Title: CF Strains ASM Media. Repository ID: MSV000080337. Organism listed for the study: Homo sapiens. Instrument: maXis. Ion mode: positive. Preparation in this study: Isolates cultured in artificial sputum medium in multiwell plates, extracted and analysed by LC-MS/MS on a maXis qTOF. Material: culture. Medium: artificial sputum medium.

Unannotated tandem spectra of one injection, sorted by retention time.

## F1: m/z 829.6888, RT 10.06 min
(184.0751,100)  (630.6102,29)  (810.6725,20)  (185.0841,19)  (631.6146,18)  (85.0320,17)  (542.3665,16)  (811.6801,16)  (103.0790,16)  (767.8984,16)

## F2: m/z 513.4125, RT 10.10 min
(513.4124,100)  (283.2719,17)  (263.2444,10)  (484.3735,10)  (312.2942,10)  (250.2562,10)  (485.2664,10)  (231.2540,9)  (254.1962,9)  (387.2104,9)

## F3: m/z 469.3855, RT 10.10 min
(469.3853,100)  (312.2952,9)  (140.9575,8)  (375.2102,8)  (343.2390,8)  (207.1334,8)  (147.1122,7)  (306.3091,7)  (190.8724,7)  (116.0785,7)

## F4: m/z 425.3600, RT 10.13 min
(425.3608,100)  (226.2157,13)  (334.3195,13)  (333.3207,13)  (324.3274,11)  (369.1859,10)  (423.1825,10)  (134.9829,10)  (195.8647,10)  (336.2668,10)

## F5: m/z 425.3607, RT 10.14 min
(425.3589,100)  (109.1041,15)  (193.0815,15)  (244.0844,14)  (136.0451,13)  (119.0855,12)  (214.0305,12)  (312.2910,11)  (184.0847,11)  (349.2092,11)

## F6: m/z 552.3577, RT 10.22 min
(552.3568,100)  (550.6286,77)  (283.2621,51)  (274.1654,23)  (242.1378,20)  (100.0787,19)  (356.3215,17)  (101.0246,16)  (282.2724,16)  (503.3822,16)

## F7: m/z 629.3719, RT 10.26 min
(629.3744,100)  (377.2307,14)  (264.2665,14)  (131.0738,14)  (301.9412,13)  (165.0834,12)  (203.1815,12)  (282.2863,11)  (155.0376,11)  (256.9418,11)

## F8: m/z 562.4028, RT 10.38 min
(310.3109,100)  (282.2799,56)  (363.1700,51)  (327.3397,34)  (311.3158,24)  (419.2372,23)  (307.1090,23)  (420.2426,21)  (281.2946,19)  (299.3050,19)

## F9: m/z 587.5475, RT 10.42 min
(587.5496,100)  (123.1170,13)  (87.0435,9)  (236.1620,9)  (177.1127,8)  (307.1124,8)  (567.5912,8)  (81.0721,7)  (107.9715,7)  (303.3558,7)

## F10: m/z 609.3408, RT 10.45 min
(609.3391,100)  (104.9889,22)  (441.2954,22)  (225.8720,22)  (274.2719,21)  (264.2874,21)  (365.2585,20)  (282.2899,19)  (281.2955,18)  (606.3912,18)

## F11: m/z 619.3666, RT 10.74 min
(619.3623,100)  (540.0060,91)  (558.0162,73)  (455.9884,49)  (475.9939,35)  (252.2692,33)  (393.9709,33)  (331.9465,32)  (415.9708,29)  (204.9706,29)

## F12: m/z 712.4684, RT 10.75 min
(647.4243,100)  (648.4294,51)  (591.3609,35)  (702.4064,35)  (164.0075,35)  (535.2952,33)  (264.2676,28)  (497.2826,26)  (518.4899,26)  (698.5719,18)
